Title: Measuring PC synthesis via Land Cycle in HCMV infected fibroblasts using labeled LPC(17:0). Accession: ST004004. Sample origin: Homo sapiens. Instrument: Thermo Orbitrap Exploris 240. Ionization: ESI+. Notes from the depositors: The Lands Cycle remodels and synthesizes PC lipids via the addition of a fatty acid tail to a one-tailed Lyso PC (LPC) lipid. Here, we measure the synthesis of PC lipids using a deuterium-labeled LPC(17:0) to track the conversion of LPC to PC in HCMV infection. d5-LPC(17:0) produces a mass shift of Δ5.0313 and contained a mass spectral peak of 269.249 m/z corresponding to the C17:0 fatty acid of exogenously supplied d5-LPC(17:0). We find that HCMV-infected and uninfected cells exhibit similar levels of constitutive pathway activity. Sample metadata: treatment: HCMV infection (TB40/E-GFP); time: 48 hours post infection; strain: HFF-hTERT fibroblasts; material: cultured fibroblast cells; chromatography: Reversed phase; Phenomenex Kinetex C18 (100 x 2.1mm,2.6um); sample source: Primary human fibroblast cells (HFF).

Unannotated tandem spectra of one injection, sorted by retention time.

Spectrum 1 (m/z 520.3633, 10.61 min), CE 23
79.0911 [577]
167.0536 [547]
202.0657 [1000]
236.9720 [539]

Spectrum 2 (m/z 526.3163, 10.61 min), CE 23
133.0859 [505]
229.9260 [369]
300.1230 [453]
333.8051 [421]
355.3462 [354]
441.2249 [1000]
516.2104 [448]

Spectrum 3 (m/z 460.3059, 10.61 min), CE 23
86.8791 [833]
105.0809 [1000]
243.7380 [864]
295.7010 [901]

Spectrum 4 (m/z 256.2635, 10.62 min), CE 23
256.2632 [1000]

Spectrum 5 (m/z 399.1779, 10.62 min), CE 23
116.1068 [7]
134.1176 [15]
380.3530 [9]
381.3555 [9]
399.1776 [1000]

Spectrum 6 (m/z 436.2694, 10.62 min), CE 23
184.0749 [904]
261.8215 [894]
342.1309 [881]
403.0476 [1000]

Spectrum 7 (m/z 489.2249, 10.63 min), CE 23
94.1117 [12]
377.1869 [24]
433.2517 [36]
489.2254 [1000]

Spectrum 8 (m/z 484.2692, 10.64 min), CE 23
52.0224 [61]
64.9573 [59]
73.0332 [58]
89.0599 [101]
129.8248 [76]
229.2161 [103]
399.1784 [184]
444.7717 [72]
467.3564 [74]
484.2753 [1000]

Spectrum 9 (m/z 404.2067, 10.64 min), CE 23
50.9686 [706]
54.0603 [1000]
79.9796 [762]
107.8625 [708]
164.0981 [924]
202.2085 [706]
293.8055 [842]
299.9439 [910]

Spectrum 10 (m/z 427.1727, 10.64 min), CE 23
81.0322 [25]
82.8941 [28]
88.0946 [28]
109.1017 [26]
135.9356 [27]
176.2146 [26]
299.8538 [25]
427.1728 [1000]

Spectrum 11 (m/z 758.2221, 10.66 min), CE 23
101.0122 [37]
107.8489 [39]
149.0451 [100]
163.8914 [36]
167.0557 [107]
210.8430 [39]
221.0848 [166]
225.0431 [91]
239.0950 [218]
281.0509 [277]
295.1034 [118]
299.0616 [1000]
341.0184 [92]
355.0697 [338]
359.0286 [364]
415.0370 [419]
429.0888 [588]
475.0041 [53]
503.1073 [484]
555.3503 [48]
563.0757 [57]
758.2202 [126]

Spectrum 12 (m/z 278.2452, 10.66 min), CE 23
52.0390 [142]
98.0202 [131]
149.0237 [327]
150.9252 [159]
278.2454 [1000]

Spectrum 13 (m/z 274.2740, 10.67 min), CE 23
70.3845 [36]
84.1469 [31]
119.5234 [36]
124.7452 [36]
133.2645 [34]
139.0990 [34]
236.4078 [34]
274.2740 [1000]

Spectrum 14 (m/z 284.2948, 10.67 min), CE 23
284.2945 [1000]

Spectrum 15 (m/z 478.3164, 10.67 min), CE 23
54.9133 [526]
106.0513 [554]
188.8763 [560]
202.0657 [1000]
218.9232 [508]
240.7485 [482]
372.3905 [622]
437.5209 [539]

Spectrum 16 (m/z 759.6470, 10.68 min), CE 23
149.0450 [36]
167.0558 [27]
221.0847 [61]
225.0439 [22]
239.0950 [49]
240.0957 [37]
281.0514 [112]
282.0518 [36]
283.0501 [25]
299.0619 [284]
300.0618 [111]
301.0596 [60]
341.0192 [30]
355.0695 [105]
356.0707 [71]
359.0288 [85]
360.0303 [49]
361.0280 [26]
415.0377 [79]
416.0373 [88]
417.0329 [40]
429.0898 [78]
430.0897 [96]
431.0864 [69]
503.1060 [60]
504.1071 [123]
505.1060 [65]
759.6473 [1000]

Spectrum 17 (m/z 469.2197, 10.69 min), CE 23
61.8866 [42]
69.0904 [49]
219.9695 [40]
228.0288 [45]
337.8134 [41]
469.2191 [1000]

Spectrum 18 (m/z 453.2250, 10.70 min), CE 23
81.0700 [71]
95.0856 [53]
151.9317 [42]
155.1431 [57]
453.2247 [1000]

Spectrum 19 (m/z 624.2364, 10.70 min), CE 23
91.0181 [805]
140.9266 [832]
206.0308 [820]
250.3123 [820]
310.6747 [1000]

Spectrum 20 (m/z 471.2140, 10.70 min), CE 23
52.0708 [39]
119.9546 [38]
139.8163 [46]
217.8765 [38]
251.9606 [40]
298.9202 [43]
308.6767 [40]
356.3180 [35]
471.2140 [1000]

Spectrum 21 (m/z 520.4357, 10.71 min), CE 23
67.8981 [908]
81.9552 [824]
222.8008 [835]
258.7132 [1000]
268.1953 [990]
274.9798 [767]
288.8746 [841]
352.0279 [743]
400.4316 [820]

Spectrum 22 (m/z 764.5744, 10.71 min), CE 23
80.1160 [43]
102.1276 [1000]
123.0641 [51]
153.1057 [49]
428.6609 [58]
607.3912 [206]
663.4531 [243]

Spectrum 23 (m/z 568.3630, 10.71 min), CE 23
101.0267 [862]
183.0076 [991]
202.9400 [877]
226.7729 [832]
327.3803 [993]
364.6670 [825]
403.4254 [809]
407.8799 [810]
423.3141 [778]
430.0492 [825]
483.2691 [1000]

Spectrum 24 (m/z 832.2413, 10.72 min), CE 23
150.8711 [79]
220.8943 [81]
221.0846 [141]
239.0956 [175]
244.0016 [93]
281.0517 [143]
299.0616 [237]
313.9285 [73]
355.0696 [1000]
385.3081 [80]
429.0877 [162]
434.1524 [78]
503.1088 [123]
827.2273 [89]

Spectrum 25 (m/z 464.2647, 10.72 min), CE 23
59.9511 [1000]
145.1817 [985]
157.0859 [906]
212.9239 [884]
438.2725 [885]

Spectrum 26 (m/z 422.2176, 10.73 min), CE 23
64.9609 [1000]
157.0801 [940]
206.8362 [968]
216.0753 [824]
377.3860 [848]

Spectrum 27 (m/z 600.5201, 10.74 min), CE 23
67.9176 [799]
179.0152 [780]
207.8181 [1000]
349.0957 [771]

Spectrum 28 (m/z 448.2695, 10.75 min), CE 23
64.9079 [362]
75.4079 [350]
82.8274 [327]
91.4333 [365]
107.1956 [320]
125.3429 [395]
155.2893 [311]
301.5461 [380]
404.7527 [344]
430.1487 [1000]

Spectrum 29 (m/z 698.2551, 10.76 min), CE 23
102.1277 [1000]
102.8610 [248]
137.9858 [218]
160.1276 [193]
194.8335 [193]
221.0849 [395]
239.0949 [444]
295.1030 [539]
369.1223 [229]
397.3327 [291]
453.3926 [267]
481.4242 [244]
509.4563 [874]
527.8225 [209]
537.4863 [388]
680.4642 [229]
695.6017 [217]

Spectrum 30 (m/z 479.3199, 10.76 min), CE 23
68.8914 [723]
73.0414 [719]
202.0596 [1000]
262.2586 [912]
264.1111 [843]
443.9449 [888]
452.9707 [844]
454.0074 [757]
